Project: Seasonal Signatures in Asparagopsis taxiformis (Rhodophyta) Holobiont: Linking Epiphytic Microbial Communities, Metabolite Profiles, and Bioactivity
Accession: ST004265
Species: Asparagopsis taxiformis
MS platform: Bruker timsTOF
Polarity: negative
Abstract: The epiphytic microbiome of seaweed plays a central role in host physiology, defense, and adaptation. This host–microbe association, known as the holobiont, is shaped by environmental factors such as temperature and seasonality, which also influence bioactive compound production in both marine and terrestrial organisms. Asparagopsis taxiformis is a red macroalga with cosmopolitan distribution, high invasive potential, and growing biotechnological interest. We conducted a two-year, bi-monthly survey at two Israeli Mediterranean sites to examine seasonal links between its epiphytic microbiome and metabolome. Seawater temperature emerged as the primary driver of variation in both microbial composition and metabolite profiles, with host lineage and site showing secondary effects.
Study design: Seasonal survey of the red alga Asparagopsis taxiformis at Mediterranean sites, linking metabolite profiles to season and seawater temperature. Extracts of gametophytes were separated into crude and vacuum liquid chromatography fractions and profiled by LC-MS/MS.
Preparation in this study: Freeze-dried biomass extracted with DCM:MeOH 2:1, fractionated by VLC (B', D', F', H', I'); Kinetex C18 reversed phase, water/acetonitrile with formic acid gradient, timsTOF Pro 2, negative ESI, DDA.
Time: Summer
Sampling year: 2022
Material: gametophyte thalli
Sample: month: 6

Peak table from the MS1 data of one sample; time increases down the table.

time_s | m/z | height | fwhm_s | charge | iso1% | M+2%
27 | 205.035 | 1.6e4 | 9 | - | - | -
27 | 219.015 | 1.6e4 | 7 | - | - | -
27 | 175.025 | 9.7e3 | 9 | - | - | -
27 | 207.015 | 7.2e3 | 7 | - | - | -
29 | 276.800 | 9.3e4 | 5 | - | - | -
29 | 247.979 | 9.2e4 | 5 | - | - | -
29 | 182.825 | 7.4e4 | 10 | - | - | -
29 | 228.813 | 5.8e4 | 7 | - | - | -
29 | 230.811 | 5.6e4 | 7 | - | - | -
29 | 184.823 | 3.9e4 | 10 | - | - | -
29 | 180.827 | 3.8e4 | 10 | - | - | -
29 | 375.891 | 3.3e4 | 5 | - | - | -
29 | 199.993 | 2.1e4 | 5 | - | - | -
29 | 253.093 | 1.9e4 | 9 | - | - | -
29 | 201.991 | 1.8e4 | 5 | - | - | -
29 | 284.734 | 1.5e4 | 7 | - | - | -
29 | 286.731 | 1.4e4 | 7 | - | - | -
29 | 327.905 | 1.1e4 | 5 | - | - | -
29 | 271.844 | 1.1e4 | 5 | - | - | -
29 | 329.904 | 1.1e4 | 5 | - | - | -
29 | 346.927 | 1.0e4 | 9 | - | - | -
29 | 281.916 | 7.5e3 | 5 | - | - | -
29 | 116.983 | 7.4e3 | 9 | - | - | -
29 | 333.020 | 6.6e3 | 5 | - | - | -
29 | 335.017 | 6.4e3 | 5 | - | - | -
29 | 198.887 | 6.4e3 | 10 | - | - | -
29 | 201.004 | 6.3e3 | 9 | - | - | -
29 | 145.014 | 5.8e3 | 9 | - | - | -
29 | 196.889 | 5.5e3 | 10 | - | - | -
30 | 126.905 | 5.8e6 | 7 | - | - | -
30 | 172.843 | 4.9e6 | 7 | 1 | 1 | 49
30 | 170.845 | 2.5e6 | 7 | 1 | 1 | -
30 | 216.833 | 1.2e6 | 5 | 1 | 2 | 94
30 | 214.835 | 6.1e5 | 5 | 1 | 3 | -
30 | 220.829 | 5.2e5 | 5 | - | - | -
30 | 262.839 | 4.6e5 | 7 | 1 | 3 | 48
30 | 233.011 | 2.6e5 | 7 | 1 | 7 | -
30 | 380.714 | 2.6e5 | 9 | - | - | -
30 | 260.841 | 2.3e5 | 7 | - | - | -
30 | 135.030 | 1.6e5 | 9 | 1 | 4 | -
30 | 244.828 | 1.5e5 | 5 | - | - | -
30 | 262.822 | 1.4e5 | 5 | - | - | -
30 | 264.819 | 1.4e5 | 5 | - | - | -
30 | 128.893 | 7.5e4 | 5 | - | - | -
30 | 242.830 | 7.3e4 | 5 | - | - | -
30 | 246.826 | 7.2e4 | 5 | - | - | -
30 | 232.015 | 6.4e4 | 7 | - | - | -
30 | 266.818 | 6.0e4 | 5 | - | - | -
30 | 218.849 | 3.7e4 | 5 | - | - | -
30 | 181.054 | 3.6e4 | 5 | - | - | -
30 | 490.663 | 3.2e4 | 5 | - | - | -
30 | 219.051 | 2.9e4 | 5 | - | - | -
30 | 508.674 | 2.8e4 | 5 | - | - | -
30 | 179.039 | 2.7e4 | 5 | - | - | -
30 | 161.026 | 2.7e4 | 7 | - | - | -
30 | 103.004 | 2.5e4 | 7 | - | - | -
30 | 488.665 | 2.3e4 | 5 | - | - | -
30 | 492.661 | 2.2e4 | 5 | - | - | -
30 | 348.735 | 2.1e4 | 8 | - | - | -
30 | 188.906 | 2.0e4 | 12 | - | - | -
30 | 346.737 | 2.0e4 | 9 | - | - | -
30 | 510.672 | 1.9e4 | 5 | - | - | -
30 | 130.891 | 1.9e4 | 5 | - | - | -
30 | 221.031 | 1.8e4 | 9 | - | - | -
30 | 124.991 | 1.8e4 | 7 | - | - | -
30 | 117.019 | 1.8e4 | 9 | - | - | -
30 | 310.808 | 1.7e4 | 5 | - | - | -
30 | 203.020 | 1.7e4 | 9 | - | - | -
30 | 171.066 | 1.6e4 | 5 | - | - | -
30 | 159.030 | 1.6e4 | 11 | - | - | -
30 | 129.056 | 1.5e4 | 5 | - | - | -
30 | 394.722 | 1.3e4 | 5 | - | - | -
30 | 142.917 | 1.3e4 | 10 | - | - | -
30 | 160.843 | 1.2e4 | 7 | - | - | -
30 | 364.747 | 1.1e4 | 5 | - | - | -
30 | 203.001 | 1.1e4 | 5 | - | - | -
30 | 140.919 | 1.1e4 | 10 | - | - | -
30 | 366.745 | 1.0e4 | 5 | - | - | -
30 | 130.999 | 9.4e3 | 9 | - | - | -
30 | 344.741 | 9.4e3 | 8 | - | - | -
30 | 412.733 | 8.8e3 | 5 | - | - | -
30 | 222.907 | 8.8e3 | 7 | - | - | -
30 | 277.093 | 8.7e3 | 7 | - | - | -
30 | 157.014 | 8.6e3 | 10 | - | - | -
30 | 187.025 | 8.4e3 | 7 | - | - | -
30 | 113.024 | 8.3e3 | 9 | - | - | -
30 | 217.035 | 8.1e3 | 7 | - | - | -
30 | 115.040 | 8.1e3 | 11 | - | - | -
30 | 392.725 | 8.0e3 | 5 | - | - | -
30 | 150.922 | 7.6e3 | 7 | - | - | -
30 | 131.071 | 7.1e3 | 7 | - | - | -
30 | 115.004 | 6.9e3 | 7 | - | - | -
30 | 186.041 | 6.9e3 | 7 | - | - | -
30 | 105.019 | 6.9e3 | 9 | - | - | -
30 | 143.035 | 6.8e3 | 9 | - | - | -
30 | 158.845 | 6.7e3 | 7 | - | - | -
30 | 148.924 | 6.5e3 | 7 | - | - | -
30 | 236.939 | 6.5e3 | 10 | - | - | -
30 | 350.734 | 6.5e3 | 9 | - | - | -
30 | 396.720 | 6.5e3 | 5 | - | - | -
30 | 204.914 | 6.3e3 | 5 | - | - | -
30 | 238.937 | 6.3e3 | 10 | - | - | -
30 | 189.004 | 6.2e3 | 7 | - | - | -
30 | 162.841 | 5.9e3 | 7 | - | - | -
30 | 125.024 | 5.6e3 | 7 | - | - | -
30 | 466.767 | 5.6e3 | 7 | - | - | -
30 | 215.093 | 5.0e3 | 7 | - | - | -
30 | 170.046 | 4.7e3 | 7 | - | - | -
30 | 318.740 | 4.5e3 | 7 | - | - | -
32 | 121.030 | 2.0e5 | 7 | 1 | 8 | -
32 | 324.754 | 3.4e4 | 7 | - | - | -
32 | 326.752 | 3.4e4 | 7 | - | - | -
32 | 246.991 | 2.6e4 | 7 | - | - | -
32 | 101.061 | 2.1e4 | 8 | - | - | -
32 | 171.103 | 1.2e4 | 7 | - | - | -
32 | 322.757 | 1.2e4 | 7 | - | - | -
32 | 317.033 | 1.1e4 | 7 | - | - | -
32 | 328.750 | 1.0e4 | 7 | - | - | -
32 | 129.019 | 9.9e3 | 10 | - | - | -
32 | 115.076 | 9.2e3 | 7 | - | - | -
32 | 207.067 | 8.9e3 | 8 | - | - | -
32 | 138.056 | 6.7e3 | 7 | - | - | -
32 | 245.994 | 6.6e3 | 7 | - | - | -
32 | 319.012 | 6.2e3 | 9 | - | - | -
32 | 114.984 | 6.1e3 | 7 | - | - | -
32 | 185.009 | 5.9e3 | 7 | - | - | -
32 | 303.017 | 5.9e3 | 10 | - | - | -
32 | 275.022 | 5.8e3 | 7 | - | - | -
32 | 366.765 | 5.5e3 | 6 | - | - | -
32 | 228.832 | 5.2e3 | 8 | - | - | -
32 | 199.025 | 4.4e3 | 7 | - | - | -
34 | 372.823 | 5.6e3 | 22 | - | - | -
34 | 118.912 | 4.7e3 | 10 | - | - | -
35 | 226.831 | 2.6e4 | 17 | - | - | -
35 | 200.838 | 6.4e3 | 17 | - | - | -
35 | 120.910 | 4.9e3 | 10 | - | - | -
39 | 358.822 | 1.5e4 | 22 | - | - | -
40 | 359.824 | 7.8e3 | 22 | - | - | -
42 | 534.671 | 5.9e3 | 22 | - | - | -
42 | 532.673 | 4.4e3 | 20 | 1 | 43 | -
43 | 360.820 | 2.7e4 | 24 | 1 | 19 | 52
43 | 215.849 | 7.6e3 | 14 | - | - | -
45 | 261.838 | 4.7e3 | 12 | - | - | -
47 | 263.836 | 4.6e3 | 12 | - | - | -
51 | 309.824 | 4.5e3 | 16 | - | - | -
53 | 258.844 | 7.4e3 | 29 | - | - | -
54 | 256.846 | 4.4e3 | 17 | - | - | -
63 | 201.026 | 5.2e3 | 57 | - | - | -
99 | 217.003 | 1.6e4 | 118 | - | - | -
179 | 194.906 | 5.7e3 | 204 | - | - | -
240 | 222.915 | 5.1e3 | 224 | - | - | -
263 | 216.833 | 4.5e3 | 19 | - | - | -
281 | 143.108 | 1.4e4 | 13 | 1 | 12 | -
287 | 242.176 | 7.2e3 | 9 | - | - | -
290 | 157.123 | 4.7e3 | 10 | - | - | -
291 | 354.828 | 4.6e3 | 9 | - | - | -
293 | 326.726 | 8.4e3 | 21 | - | - | -
294 | 328.723 | 9.1e3 | 23 | - | - | -
294 | 330.721 | 4.8e3 | 23 | - | - | -
303 | 181.135 | 1.7e5 | 9 | 1 | 11 | 1
308 | 363.156 | 1.7e4 | 12 | 1 | 18 | -
308 | 345.146 | 8.6e3 | 11 | 1 | 23 | -
312 | 335.052 | 1.5e4 | 8 | 1 | 15 | -
312 | 379.041 | 1.3e4 | 8 | - | - | -
312 | 164.036 | 5.1e3 | 13 | - | - | -
313 | 196.062 | 1.9e4 | 16 | 1 | 10 | -
314 | 498.752 | 6.4e3 | 18 | - | - | -
316 | 500.750 | 6.5e3 | 20 | - | - | -
316 | 348.737 | 5.1e3 | 6 | - | - | -
316 | 346.739 | 4.5e3 | 9 | - | - | -
317 | 393.113 | 1.5e4 | 11 | 1 | 20 | -
317 | 510.770 | 4.8e3 | 10 | - | - | -
318 | 160.843 | 5.8e4 | 36 | - | - | -
318 | 333.146 | 2.4e4 | 11 | 1 | 20 | -
320 | 372.673 | 6.9e4 | 35 | 1 | 4 | 69
320 | 158.845 | 3.0e4 | 35 | - | - | -
320 | 239.078 | 2.4e4 | 30 | 1 | 16 | 9
320 | 315.135 | 2.0e4 | 13 | 1 | 21 | -
320 | 368.677 | 1.3e4 | 33 | - | - | -
321 | 162.841 | 2.9e4 | 36 | - | - | -
321 | 376.669 | 1.2e4 | 35 | - | - | -
321 | 331.131 | 9.1e3 | 15 | 1 | 23 | -
321 | 363.102 | 6.2e3 | 9 | - | - | -
323 | 370.675 | 4.8e4 | 35 | - | - | -
323 | 287.187 | 6.9e3 | 10 | - | - | -
324 | 540.544 | 1.9e4 | 7 | - | - | -
324 | 538.546 | 1.9e4 | 7 | - | - | -
324 | 542.541 | 1.0e4 | 7 | - | - | -
324 | 536.548 | 9.9e3 | 7 | - | - | -
324 | 301.120 | 5.0e3 | 9 | - | - | -
326 | 418.200 | 5.7e4 | 9 | 1 | 26 | 4
326 | 480.778 | 1.8e4 | 12 | 1 | 38 | 99
326 | 422.735 | 1.4e4 | 7 | 1 | 29 | 94
326 | 313.120 | 6.7e3 | 13 | - | - | -
326 | 484.774 | 6.6e3 | 12 | - | - | -
326 | 478.779 | 6.4e3 | 12 | - | - | -
326 | 479.781 | 5.0e3 | 12 | - | - | -
326 | 426.731 | 5.0e3 | 9 | - | - | -
326 | 420.738 | 4.8e3 | 7 | - | - | -
327 | 157.124 | 4.7e4 | 9 | 1 | 11 | -
327 | 500.684 | 1.4e4 | 9 | - | - | -
327 | 498.686 | 9.4e3 | 9 | - | - | -
327 | 502.682 | 8.9e3 | 10 | - | - | -
327 | 241.145 | 8.5e3 | 9 | - | - | -
329 | 293.176 | 1.2e5 | 7 | 1 | 18 | -
329 | 236.106 | 3.6e4 | 7 | 1 | 17 | -
329 | 221.155 | 2.0e4 | 7 | 1 | 15 | -
329 | 165.129 | 1.3e4 | 9 | - | - | -
329 | 315.158 | 4.8e3 | 10 | - | - | -
330 | 164.072 | 1.2e4 | 8 | - | - | -
330 | 642.509 | 9.0e3 | 8 | - | - | -
330 | 644.506 | 6.7e3 | 8 | - | - | -
330 | 640.510 | 6.3e3 | 7 | - | - | -
330 | 329.234 | 5.6e3 | 8 | - | - | -
333 | 309.171 | 7.0e3 | 13 | - | - | -
334 | 277.181 | 1.7e4 | 7 | 1 | 19 | -
335 | 452.663 | 1.2e4 | 8 | - | - | -
335 | 450.665 | 7.7e3 | 8 | - | - | -
335 | 454.661 | 7.1e3 | 8 | - | - | -
337 | 388.852 | 4.7e3 | 6 | - | - | -
345 | 243.161 | 2.3e4 | 8 | 1 | 14 | -
345 | 167.144 | 2.2e4 | 8 | 1 | 11 | -
345 | 530.573 | 1.6e4 | 7 | - | - | -
345 | 532.572 | 1.6e4 | 7 | - | - | -
345 | 489.053 | 1.2e4 | 8 | 1 | 19 | -
345 | 528.575 | 8.7e3 | 7 | - | - | -
345 | 534.570 | 7.6e3 | 7 | - | - | -
345 | 479.009 | 5.1e3 | 8 | - | - | -
345 | 211.134 | 4.9e3 | 8 | - | - | -
346 | 540.580 | 7.7e3 | 7 | - | - | -
346 | 528.679 | 6.5e3 | 7 | - | - | -
346 | 526.681 | 5.3e3 | 7 | - | - | -
346 | 538.582 | 4.4e3 | 7 | - | - | -
348 | 219.139 | 5.7e5 | 7 | 1 | 15 | 2
349 | 431.048 | 2.2e4 | 8 | 1 | 19 | -
349 | 468.658 | 1.6e4 | 8 | - | - | -
349 | 470.656 | 1.1e4 | 7 | - | - | -
349 | 466.660 | 1.1e4 | 8 | - | - | -
352 | 151.113 | 7.6e3 | 8 | - | - | -
352 | 434.860 | 6.0e3 | 7 | - | - | -
352 | 179.108 | 4.6e3 | 8 | - | - | -
353 | 624.649 | 1.1e4 | 19 | 1 | 35 | 95
356 | 578.595 | 1.1e4 | 6 | - | - | -
356 | 580.593 | 1.1e4 | 6 | - | - | -
356 | 576.597 | 5.6e3 | 6 | - | - | -
356 | 582.591 | 4.8e3 | 6 | - | - | -
360 | 195.139 | 9.5e3 | 7 | - | - | -
361 | 171.139 | 8.1e4 | 7 | 1 | 11 | -
361 | 419.183 | 6.2e3 | 8 | - | - | -
364 | 516.660 | 6.4e3 | 7 | - | - | -
364 | 514.662 | 5.2e3 | 7 | 1 | 40 | -
364 | 518.658 | 5.0e3 | 6 | - | - | -
365 | 206.950 | 5.4e3 | 234 | - | - | -
366 | 618.667 | 2.8e4 | 7 | 1 | 14 | 79
366 | 103.004 | 1.8e4 | 7 | - | - | -
366 | 616.669 | 1.7e4 | 7 | 1 | 14 | -
366 | 218.932 | 1.4e4 | 7 | - | - | -
366 | 622.661 | 9.4e3 | 7 | - | - | -
366 | 301.239 | 8.2e3 | 11 | - | - | -
369 | 277.181 | 2.7e5 | 7 | 1 | 19 | 2
372 | 460.671 | 2.9e4 | 7 | 1 | 7 | 64
372 | 458.673 | 2.0e4 | 6 | - | - | -
372 | 456.675 | 4.9e3 | 7 | - | - | -
372 | 316.832 | 4.8e3 | 7 | - | - | -
372 | 464.667 | 4.8e3 | 7 | - | - | -
373 | 188.940 | 1.1e4 | 256 | - | - | -
373 | 206.155 | 5.9e3 | 9 | - | - | -
376 | 399.120 | 6.0e3 | 6 | - | - | -
377 | 235.122 | 1.8e4 | 6 | 1 | 17 | -
377 | 326.906 | 1.4e4 | 9 | - | - | -
377 | 221.155 | 1.3e4 | 6 | - | - | -
377 | 277.145 | 9.5e3 | 5 | - | - | -
377 | 324.909 | 6.8e3 | 8 | - | - | -
377 | 328.904 | 6.4e3 | 9 | - | - | -
377 | 292.192 | 5.4e3 | 5 | - | - | -
378 | 313.181 | 7.2e3 | 8 | 1 | 27 | -
378 | 269.212 | 5.1e3 | 11 | - | - | -
378 | 415.115 | 4.8e3 | 10 | - | - | -
380 | 698.574 | 5.0e3 | 9 | - | - | -
380 | 696.577 | 4.6e3 | 6 | - | - | -
381 | 712.514 | 2.1e4 | 7 | 1 | 12 | 73
381 | 710.516 | 1.7e4 | 7 | 1 | 11 | -
381 | 664.708 | 9.3e3 | 7 | - | - | -
381 | 223.029 | 8.3e3 | 6 | - | - | -
381 | 708.518 | 7.2e3 | 6 | - | - | -
381 | 666.706 | 6.4e3 | 7 | - | - | -
381 | 716.509 | 6.2e3 | 7 | - | - | -
381 | 662.711 | 5.3e3 | 8 | - | - | -
383 | 315.255 | 6.9e4 | 8 | 1 | 22 | 3
383 | 337.237 | 5.3e3 | 8 | - | - | -
383 | 415.151 | 4.8e3 | 10 | - | - | -
385 | 742.524 | 8.8e3 | 7 | - | - | -
385 | 740.526 | 6.0e3 | 7 | - | - | -
385 | 744.523 | 5.4e3 | 7 | - | - | -
389 | 223.134 | 1.3e4 | 6 | - | - | -
389 | 228.932 | 6.0e3 | 242 | - | - | -
390 | 445.162 | 6.6e3 | 6 | - | - | -
390 | 122.968 | 5.0e3 | 201 | - | - | -
392 | 185.155 | 6.1e3 | 6 | - | - | -
392 | 276.800 | 4.9e3 | 126 | - | - | -
393 | 271.228 | 6.3e3 | 19 | - | - | -
396 | 762.506 | 5.0e3 | 7 | - | - | -
397 | 522.745 | 5.5e3 | 7 | - | - | -
397 | 520.747 | 4.7e3 | 7 | - | - | -
398 | 445.187 | 5.2e4 | 6 | 1 | 26 | 5
398 | 328.922 | 1.1e4 | 14 | - | - | -
398 | 265.109 | 9.0e3 | 7 | - | - | -
398 | 544.967 | 6.5e3 | 6 | - | - | -
398 | 425.158 | 5.2e3 | 6 | - | - | -
400 | 326.924 | 5.1e3 | 15 | - | - | -
400 | 330.920 | 4.6e3 | 16 | - | - | -
401 | 297.153 | 5.0e3 | 9 | - | - | -
402 | 265.148 | 1.2e4 | 5 | - | - | -
402 | 218.831 | 4.4e3 | 15 | - | - | -
404 | 716.464 | 1.1e4 | 7 | - | - | -
404 | 718.462 | 9.6e3 | 7 | - | - | -
404 | 714.466 | 8.5e3 | 7 | - | - | -
404 | 720.460 | 5.7e3 | 7 | - | - | -
405 | 295.228 | 7.4e3 | 10 | 1 | 22 | -
405 | 762.411 | 5.6e3 | 7 | - | - | -
406 | 760.413 | 6.4e3 | 6 | - | - | -
407 | 291.200 | 7.3e3 | 10 | - | - | -
409 | 211.134 | 8.8e4 | 6 | 1 | 13 | -
409 | 167.144 | 2.6e4 | 6 | 1 | 13 | -
409 | 154.063 | 1.7e4 | 6 | - | - | -
409 | 842.414 | 5.2e3 | 9 | - | - | -
409 | 840.416 | 4.5e3 | 11 | - | - | -
410 | 526.736 | 5.2e3 | 7 | - | - | -
413 | 359.187 | 5.6e3 | 7 | - | - | -
413 | 594.964 | 5.4e3 | 7 | - | - | -
413 | 235.171 | 5.0e3 | 7 | - | - | -
414 | 433.259 | 2.5e4 | 8 | 1 | 28 | -
416 | 311.169 | 1.4e4 | 9 | 1 | 19 | -
417 | 293.213 | 1.2e4 | 13 | - | - | -
417 | 357.265 | 5.5e3 | 7 | - | - | -
420 | 317.212 | 9.1e3 | 8 | 1 | 32 | -
422 | 199.170 | 1.5e6 | 6 | 1 | 13 | 1
422 | 305.216 | 4.8e3 | 10 | - | - | -
423 | 344.828 | 4.5e3 | 6 | - | - | -
425 | 297.244 | 4.9e4 | 10 | 1 | 20 | -
425 | 491.322 | 5.2e3 | 7 | - | - | -
426 | 389.291 | 1.8e4 | 7 | 1 | 21 | -
426 | 470.725 | 1.0e4 | 7 | - | - | -
426 | 315.254 | 6.8e3 | 7 | - | - | -
426 | 271.228 | 4.4e3 | 12 | - | - | -
430 | 325.185 | 1.7e4 | 11 | 1 | 24 | -
430 | 213.067 | 1.1e4 | 5 | - | - | -
430 | 269.212 | 5.8e3 | 6 | - | - | -
430 | 618.491 | 4.5e3 | 6 | - | - | -
431 | 235.134 | 2.6e4 | 6 | 1 | 15 | -
434 | 293.178 | 8.0e3 | 8 | - | - | -
435 | 421.227 | 4.6e4 | 5 | 1 | 23 | 6
435 | 343.192 | 3.5e4 | 6 | 1 | 26 | -
436 | 295.228 | 2.7e4 | 11 | 1 | 24 | -
439 | 299.260 | 2.3e4 | 8 | 1 | 19 | -
444 | 225.186 | 6.0e3 | 10 | - | - | -
445 | 339.200 | 1.7e4 | 10 | 1 | 23 | -
445 | 261.186 | 5.5e3 | 5 | - | - | -
450 | 213.186 | 1.4e4 | 6 | 1 | 15 | -
452 | 293.213 | 4.4e3 | 8 | - | - | -
454 | 345.208 | 6.6e3 | 8 | - | - | -
455 | 369.301 | 4.8e4 | 7 | 1 | 25 | -
458 | 297.244 | 2.8e4 | 10 | 1 | 23 | -
458 | 377.170 | 9.2e3 | 7 | 1 | 22 | 100
458 | 399.152 | 9.1e3 | 7 | 1 | 19 | 94
459 | 313.239 | 2.8e4 | 7 | 1 | 22 | -
460 | 473.283 | 1.9e4 | 6 | 1 | 32 | -
462 | 319.228 | 1.1e4 | 14 | 1 | 25 | -
463 | 251.202 | 4.4e3 | 8 | - | - | -
465 | 299.202 | 1.9e5 | 7 | 1 | 22 | 3
466 | 368.317 | 5.5e3 | 6 | - | - | -
468 | 289.010 | 9.7e3 | 7 | - | - | -
470 | 299.260 | 5.5e3 | 7 | - | - | -
470 | 447.138 | 5.4e3 | 7 | - | - | -
472 | 233.155 | 3.7e4 | 7 | 1 | 14 | -
472 | 239.202 | 1.3e4 | 11 | 1 | 16 | -
472 | 295.228 | 5.6e3 | 10 | - | - | -
474 | 255.233 | 6.0e4 | 10 | 1 | 17 | -
474 | 433.260 | 7.4e3 | 8 | - | - | -
474 | 391.249 | 5.9e3 | 7 | - | - | -
474 | 415.321 | 4.4e3 | 7 | - | - | -
475 | 419.280 | 2.1e4 | 11 | 1 | 31 | -
475 | 339.218 | 7.0e3 | 8 | - | - | -
475 | 617.390 | 5.4e3 | 6 | - | - | -
475 | 567.296 | 5.3e3 | 5 | - | - | -
476 | 327.290 | 8.8e3 | 6 | 1 | 23 | -
479 | 227.202 | 1.0e6 | 6 | 1 | 15 | 1
479 | 301.217 | 4.7e4 | 7 | 1 | 23 | -
483 | 627.296 | 1.2e4 | 6 | 1 | 43 | -
483 | 277.217 | 1.0e4 | 11 | 1 | 19 | -
486 | 370.333 | 4.0e4 | 6 | 1 | 24 | -
486 | 430.354 | 2.8e4 | 6 | 1 | 27 | -
486 | 250.145 | 1.1e4 | 6 | - | - | -
486 | 393.264 | 9.2e3 | 12 | 1 | 23 | -
486 | 406.309 | 7.3e3 | 6 | - | - | -
486 | 416.338 | 6.7e3 | 6 | - | - | -
486 | 392.314 | 5.6e3 | 6 | - | - | -
488 | 327.291 | 2.6e4 | 8 | 1 | 21 | -
492 | 489.181 | 2.3e4 | 9 | 1 | 26 | 24
492 | 451.207 | 1.8e4 | 9 | 1 | 24 | 96
